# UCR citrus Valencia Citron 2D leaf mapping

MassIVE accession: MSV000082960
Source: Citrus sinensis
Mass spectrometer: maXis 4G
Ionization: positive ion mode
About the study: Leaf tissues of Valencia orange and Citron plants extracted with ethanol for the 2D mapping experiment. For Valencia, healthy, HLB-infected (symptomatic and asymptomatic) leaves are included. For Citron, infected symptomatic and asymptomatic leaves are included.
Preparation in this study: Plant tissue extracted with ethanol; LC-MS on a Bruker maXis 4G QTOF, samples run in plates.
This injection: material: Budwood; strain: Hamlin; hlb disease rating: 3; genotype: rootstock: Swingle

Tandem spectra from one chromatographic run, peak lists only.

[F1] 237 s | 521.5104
m/z;Rel. Int.
162.9994;67
186.9876;105
216.8616;82
303.8938;71
321.9250;71
339.9784;74
411.3779;99
414.4570;80
480.8939;82
487.3132;74
498.4908;632
499.0057;95
507.5045;1000
507.6583;88
508.0022;244
508.5089;86
510.5008;86
519.0048;233

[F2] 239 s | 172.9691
m/z;Rel. Int.
95.0157;100
115.0572;124
122.0190;112
128.0494;96
129.0245;73
130.0114;189
132.0046;251
133.9762;112
142.9843;235
148.9783;216
150.0142;1000
154.9463;96
159.0400;143
161.9656;93
162.0368;120
167.0514;89
168.0321;120
170.0415;112

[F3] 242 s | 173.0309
m/z;Rel. Int.
95.0498;56
115.9551;97
122.0178;185
130.0118;116
131.9336;162
132.0036;310
135.9456;97
142.9845;60
143.9934;116
148.9794;102
150.0150;1000
150.9347;120
151.0142;79
154.9664;79
155.9697;83
170.0431;282

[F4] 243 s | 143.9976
m/z;Rel. Int.
79.0178;84
104.0063;112
110.0527;56
120.9809;69
121.9648;50
122.0187;1000
132.8713;50
143.9944;166

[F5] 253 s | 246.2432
m/z;Rel. Int.
131.0499;43
163.0525;37
173.0072;35
180.9921;30
189.0521;42
189.9371;38
199.0770;33
200.9469;29
201.9445;33
210.0743;65
211.0766;34
212.0560;34
223.0855;40
225.0557;38
228.2392;33
232.9418;42
239.9234;53
246.2452;1000

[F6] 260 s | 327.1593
m/z;Rel. Int.
101.0041;103
187.0452;107
213.0603;89
215.0987;103
226.0556;89
229.0500;131
239.0708;234
241.0540;172
259.0992;148
269.1197;175
270.9449;110
271.0958;309
273.1157;96
285.1149;502
297.1142;278
298.0950;96
304.9350;134
327.1624;1000

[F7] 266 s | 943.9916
m/z;Rel. Int.
251.0710;42
281.0774;75
547.8416;53
613.7297;44
644.6318;44
690.2089;48
700.6723;57
708.6472;53
739.3412;51
745.6750;46
765.5942;44
766.4919;44
789.6540;55
795.5804;59
921.9061;49
922.0182;51
938.4103;105
943.9938;1000

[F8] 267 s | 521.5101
m/z;Rel. Int.
134.9434;127
163.1455;172
247.9356;136
265.0863;240
274.9850;127
281.0809;163
337.1058;195
343.3265;131
374.8062;145
386.4733;140
438.8331;149
451.4894;222
457.7509;136
463.2909;136
498.4937;344
507.4990;1000
507.9995;186
516.4999;163

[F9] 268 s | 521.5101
m/z;Rel. Int.
235.1667;132
246.9243;178
265.0810;194
281.0742;141
312.8128;132
321.9273;136
349.8953;141
404.4915;161
411.4323;165
424.3522;145
433.9549;165
442.9530;157
498.4882;682
498.9781;227
507.5029;1000
508.0103;393
510.0025;281
519.0082;322

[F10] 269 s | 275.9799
m/z;Rel. Int.
88.0724;119
120.9795;99
158.9254;119
169.9366;153
203.0863;119
203.9417;119
223.9436;238
229.0901;114
230.9360;168
234.9540;1000
239.9519;124
241.0849;124
252.9656;683
253.9966;119
255.0448;119
257.9626;193
258.9640;158
261.9319;109

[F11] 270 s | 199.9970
m/z;Rel. Int.
135.9630;81
139.1162;98
139.9625;98
157.9693;128
158.0087;234
158.9700;251
161.0155;123
175.0564;81
175.9734;162
176.0128;332
176.9673;260
176.9854;396
178.9794;89
182.0426;89
193.9834;115
194.0508;162
194.9880;166
199.9984;1000

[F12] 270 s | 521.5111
m/z;Rel. Int.
76.9706;84
246.9009;81
248.9189;93
297.2547;133
356.2697;121
367.8712;93
387.8421;108
432.8542;87
451.4774;87
454.9249;84
454.9586;142
470.8612;102
498.4912;223
498.9995;124
504.8399;96
507.4996;1000
510.2113;96
516.5112;133

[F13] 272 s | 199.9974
m/z;Rel. Int.
111.0838;94
157.8096;77
157.9970;132
158.9286;77
158.9738;157
175.9777;115
176.9725;408
177.9931;101
180.9707;91
184.9617;125
185.0505;171
185.7833;115
190.0155;112
190.0627;139
193.9847;192
194.9645;87
198.0609;98
199.9996;1000

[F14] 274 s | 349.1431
m/z;Rel. Int.
148.8959;72
232.9242;49
239.9350;79
266.8933;83
272.8827;121
272.9254;83
297.8674;94
299.9016;76
314.8545;49
316.9278;87
319.3955;83
320.9113;98
321.3806;94
324.0061;113
337.8596;106
338.8612;49
345.0068;98
349.1395;1000

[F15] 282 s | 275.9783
m/z;Rel. Int.
188.9743;68
192.9460;114
195.9014;65
198.9683;154
204.9319;71
206.9699;68
214.9215;86
222.9584;86
229.9967;130
234.9505;1000
236.9467;198
239.9431;93
243.2287;89
248.9492;105
252.9677;287
254.9536;111
257.9697;299
264.0752;102

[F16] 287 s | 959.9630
m/z;Rel. Int.
348.3076;233
618.7384;134
642.7839;144
677.9749;183
684.5242;485
684.7402;178
737.6576;168
786.7311;168
789.8670;134
832.6506;134
859.9094;139
905.2507;153
922.0027;262
923.8936;312
940.9903;198
941.4406;139
957.9941;312
959.9672;1000

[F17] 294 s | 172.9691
m/z;Rel. Int.
80.9927;112
84.9583;100
88.0159;96
109.1018;116
120.9736;96
122.0263;84
125.9875;108
131.0129;48
132.0033;183
133.0092;72
147.0390;80
148.9773;116
150.0143;1000
163.0258;84
169.9952;60
172.9718;108

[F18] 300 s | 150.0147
m/z;Rel. Int.
104.0078;55
122.0159;180
128.0099;110
132.0030;265
146.0346;85
150.0144;1000

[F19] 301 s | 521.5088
m/z;Rel. Int.
138.1250;82
321.9337;77
339.9895;87
359.3189;123
359.3852;79
370.8904;87
429.8452;82
442.9930;103
446.8225;79
451.5018;103
453.9408;87
498.4934;1000
498.9860;146
507.4974;526
509.4913;133
510.0015;105
510.5081;136
519.0110;131

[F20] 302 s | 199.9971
m/z;Rel. Int.
84.9598;80
106.9891;89
133.0866;80
143.9948;83
158.0016;271
158.9625;118
175.9980;99
176.0174;182
176.0423;89
176.9819;277
177.9520;111
181.0100;86
185.0488;76
193.9851;108
194.9876;210
197.1440;99
198.0555;118
199.9974;1000

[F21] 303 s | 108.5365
m/z;Rel. Int.
90.5311;92
95.0321;70
96.0122;114
97.5119;95
98.5118;1000

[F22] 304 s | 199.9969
m/z;Rel. Int.
106.9927;97
125.0013;257
129.0726;97
140.1052;114
142.0770;122
157.9742;110
158.0054;300
161.0354;139
167.0422;232
175.9726;93
176.0125;346
176.8191;131
176.9758;696
179.0470;148
185.0451;105
190.1378;156
194.9902;325
199.9945;1000

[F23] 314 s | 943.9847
m/z;Rel. Int.
357.8987;126
516.8096;195
534.7442;130
627.9232;94
629.7074;118
643.9971;98
646.7291;114
679.6665;102
687.6115;102
704.0434;102
735.1242;146
748.6386;102
784.6146;138
784.9868;211
832.6609;203
851.7084;102
860.6629;102
943.9885;1000

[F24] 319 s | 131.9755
m/z;Rel. Int.
104.0088;964
113.9601;608
119.0320;1000

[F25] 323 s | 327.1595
m/z;Rel. Int.
145.0595;262
155.0842;291
173.0945;301
183.1103;252
213.0559;689
225.0877;291
233.0686;291
239.0717;650
241.0539;1000
245.9299;311
253.0875;311
259.1000;359
271.1025;495
285.1101;582
285.2889;398
295.0207;340
296.1339;291
297.1174;942

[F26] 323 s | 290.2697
m/z;Rel. Int.
122.0788;124
158.9299;92
172.0238;82
211.9923;92
215.2259;92
229.0893;96
242.2222;149
242.2475;206
244.2612;78
247.0790;82
250.9415;82
251.0690;379
256.9286;85
265.9393;184
266.9368;82
269.0764;96
275.0774;209
290.2709;1000

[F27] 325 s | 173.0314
m/z;Rel. Int.
84.9613;64
117.9462;115
122.0156;61
132.0025;67
133.9775;91
150.0153;1000
151.0268;104
155.1048;61
156.9611;57
170.0951;54

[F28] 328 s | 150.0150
m/z;Rel. Int.
105.0343;98
110.0081;133
125.0345;133
128.0230;164
132.0074;187
146.0324;258
150.0137;1000

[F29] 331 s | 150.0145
m/z;Rel. Int.
105.0127;100
105.0341;180
113.9624;140
122.0238;170
127.0128;130
130.0073;105
132.0048;185
148.0191;125
150.0165;1000

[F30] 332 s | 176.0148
m/z;Rel. Int.
84.9577;545
115.0399;515
121.0310;727
123.0430;1000
128.9818;940
133.0053;818
133.9663;667
144.9973;758
150.9876;909
152.9493;606
156.9584;1000
158.0128;788
170.0410;818

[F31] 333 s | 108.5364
m/z;Rel. Int.
86.0069;675
87.0029;425
96.0078;1000
99.0126;750

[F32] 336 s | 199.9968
m/z;Rel. Int.
87.0290;85
106.9955;120
116.9754;88
140.9602;113
153.9604;88
154.9506;116
155.0544;95
158.0020;130
158.9694;190
160.0051;88
170.0401;95
175.9706;317
176.0139;514
176.9784;398
177.1192;88
193.9843;113
194.9916;292
199.9959;1000

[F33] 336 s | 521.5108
m/z;Rel. Int.
95.0102;163
189.0143;125
230.9605;132
269.9149;117
295.3389;113
306.0783;128
359.3851;109
403.1274;163
442.4915;210
442.6838;117
498.4918;969
498.7351;171
507.4969;1000
508.4975;171
510.0101;167
510.5037;121
516.5002;187
519.0458;160

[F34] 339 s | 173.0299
m/z;Rel. Int.
84.9632;128
123.0174;121
132.0008;98
143.9687;166
148.0240;113
149.9373;98
150.0152;1000
155.1067;72
161.2112;136
170.0423;377
173.0299;162

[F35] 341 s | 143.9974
m/z;Rel. Int.
84.9603;505
97.9903;103
98.9769;257
104.0077;107
120.0222;89
122.0197;1000
122.0600;93
125.0457;122
140.0002;93
143.9971;467

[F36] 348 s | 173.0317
m/z;Rel. Int.
78.9983;221
130.0073;72
131.9296;49
132.0036;148
133.9268;76
149.0231;68
150.0139;1000
158.0731;42
162.0455;179
163.9617;84

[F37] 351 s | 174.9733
m/z;Rel. Int.
95.0840;72
120.9978;113
135.0130;121
135.9750;125
139.9496;72
141.9924;79
151.0180;83
151.9287;87
152.9716;117
156.8535;60
158.0069;87
161.0429;162
161.9913;98
169.9897;106
170.0451;125
174.9745;1000

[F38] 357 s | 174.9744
m/z;Rel. Int.
133.9208;69
150.0157;177
150.9749;91
151.0178;69
152.0317;143
153.1527;87
155.9644;134
169.9520;108
171.0504;48
174.9724;1000

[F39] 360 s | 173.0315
m/z;Rel. Int.
110.9583;103
112.9625;65
113.9644;103
131.9166;62
132.0013;86
143.9979;117
150.0145;1000

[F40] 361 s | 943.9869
m/z;Rel. Int.
227.0653;80
412.9651;97
436.8100;80
569.8959;83
585.2037;90
670.6822;135
689.2207;83
712.7090;80
714.0249;104
753.7064;80
764.9766;87
765.6958;104
785.3879;87
812.6895;83
819.7510;149
828.8412;104
860.1442;83
943.9902;1000

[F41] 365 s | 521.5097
m/z;Rel. Int.
95.0134;118
168.9765;114
195.0490;143
278.9261;114
359.0251;160
367.8517;169
399.9634;165
414.8513;127
427.3355;118
451.4915;160
491.3209;118
498.4758;211
498.5105;232
498.7369;173
507.5035;1000
508.0011;207
509.0115;143
516.5021;253

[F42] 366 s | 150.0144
m/z;Rel. Int.
84.9564;62
88.0173;51
122.0110;91
123.0109;80
132.0025;101
138.9945;181
146.0355;170
150.0125;1000

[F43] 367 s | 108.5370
m/z;Rel. Int.
87.0038;224
95.5102;56
96.0104;95
97.0304;64
97.5131;58
98.5125;1000
105.5366;62
106.6070;62

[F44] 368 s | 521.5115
m/z;Rel. Int.
270.8728;158
357.8687;145
394.7857;137
421.7449;128
433.9103;154
443.8526;145
447.5189;167
463.8484;137
467.9725;132
487.4455;162
498.4953;1000
498.6913;141
499.0016;209
507.4944;868
508.0009;338
508.0717;141
509.9965;278
514.9141;137

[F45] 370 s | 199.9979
m/z;Rel. Int.
117.0696;98
123.1153;94
134.9837;90
175.9754;177
176.0136;180
176.9767;334
178.9710;98
180.9437;90
184.9156;109
185.0476;102
185.2258;147
191.0539;135
193.9917;113
194.0604;169
194.9899;271
198.0105;98
198.0613;105
199.9971;1000

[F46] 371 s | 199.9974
m/z;Rel. Int.
106.0372;89
144.0747;50
147.0178;79
157.0851;84
158.0008;60
158.9712;81
174.9720;50
175.9738;120
176.0091;81
176.0428;60
176.9792;246
182.9944;68
185.0482;149
188.1277;63
193.9851;160
194.0569;76
194.9883;71
199.9973;1000

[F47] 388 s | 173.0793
m/z;Rel. Int.
84.9581;178
102.9700;75
122.0247;87
131.9072;59
131.9991;131
150.0149;1000
150.8948;65
155.9783;75
167.9860;118
170.0406;93
173.0797;206

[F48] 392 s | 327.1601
m/z;Rel. Int.
93.0699;78
229.0480;157
241.0437;78
250.9696;78
255.1041;78
256.9868;72
257.1191;75
259.0865;75
265.9096;87
267.2634;81
269.0978;78
271.0932;193
277.9058;117
282.9365;84
297.1135;166
297.9185;99
321.0657;81
327.1650;1000

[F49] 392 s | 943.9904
m/z;Rel. Int.
136.0627;92
295.9033;82
413.2663;99
464.9037;82
629.0731;85
633.7379;99
653.7462;113
667.0323;82
684.1953;82
691.7403;102
717.9348;99
769.6746;82
770.2432;102
782.0653;123
804.6375;85
804.8180;113
831.6627;85
943.9874;1000

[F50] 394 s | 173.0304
m/z;Rel. Int.
125.9846;55
148.9430;63
150.0143;1000
150.9913;91
156.0945;69
156.9621;47
157.0650;52
161.0325;154
170.0407;124

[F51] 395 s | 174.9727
m/z;Rel. Int.
76.0384;91
119.0859;79
134.9381;67
151.9509;83
156.9594;178
158.0164;123
159.9688;123
160.0423;95
160.9721;87
163.8900;87
164.0217;91
169.9839;134
174.9737;1000

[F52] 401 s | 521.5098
m/z;Rel. Int.
143.0729;100
203.9499;107
266.0851;90
346.7576;94
365.8552;87
366.8706;94
395.9903;90
417.8402;110
427.8747;114
451.4963;97
459.3219;100
473.9561;104
476.9633;104
498.4939;609
498.6101;231
502.9098;97
507.3916;100
507.4974;1000

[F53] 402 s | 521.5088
m/z;Rel. Int.
95.0109;141
185.9936;162
298.9256;131
336.8814;172
368.8700;192
369.8777;151
397.0089;187
442.4792;242
455.8284;162
474.4668;157
475.5297;222
482.8077;141
497.8853;162
498.4949;1000
500.8058;136
507.4984;843
507.9926;263
519.0157;136

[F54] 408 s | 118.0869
m/z;Rel. Int.
113.3846;71
118.0858;1000

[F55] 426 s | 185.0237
m/z;Rel. Int.
84.9607;355
85.9639;540
117.9784;382
133.0396;355
133.9792;434
142.9783;197
143.9932;303
148.0541;145
161.0389;579
161.9747;211
162.0093;447
163.0034;368
164.1231;263
169.8420;303
169.8960;263
170.0499;1000
171.9971;513
180.0154;250

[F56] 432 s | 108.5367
m/z;Rel. Int.
87.0070;138
89.5281;146
96.0080;102
97.5101;102
98.5117;1000
100.1859;55
105.0139;118
106.5377;134

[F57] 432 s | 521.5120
m/z;Rel. Int.
94.9888;156
242.0140;128
245.9344;119
254.9336;128
310.9236;220
349.8969;128
388.9130;161
395.4860;206
399.9314;119
442.7331;124
448.2023;138
498.0046;142
498.4889;211
498.9990;252
507.5007;1000
507.7162;161
516.5077;138
517.0490;133

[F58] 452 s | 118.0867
m/z;Rel. Int.
108.5351;108
118.0875;1000

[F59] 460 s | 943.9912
m/z;Rel. Int.
239.1694;92
466.3381;92
487.2979;128
526.2929;92
575.1024;106
634.2186;106
675.7296;106
713.7471;117
730.1733;138
758.0132;110
778.7427;142
808.7245;124
809.6418;113
822.6186;106
824.6701;92
835.0137;117
842.8506;131
943.9911;1000

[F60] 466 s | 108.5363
m/z;Rel. Int.
87.0043;1000
95.0051;213
96.0100;553
98.0113;351
99.0132;287
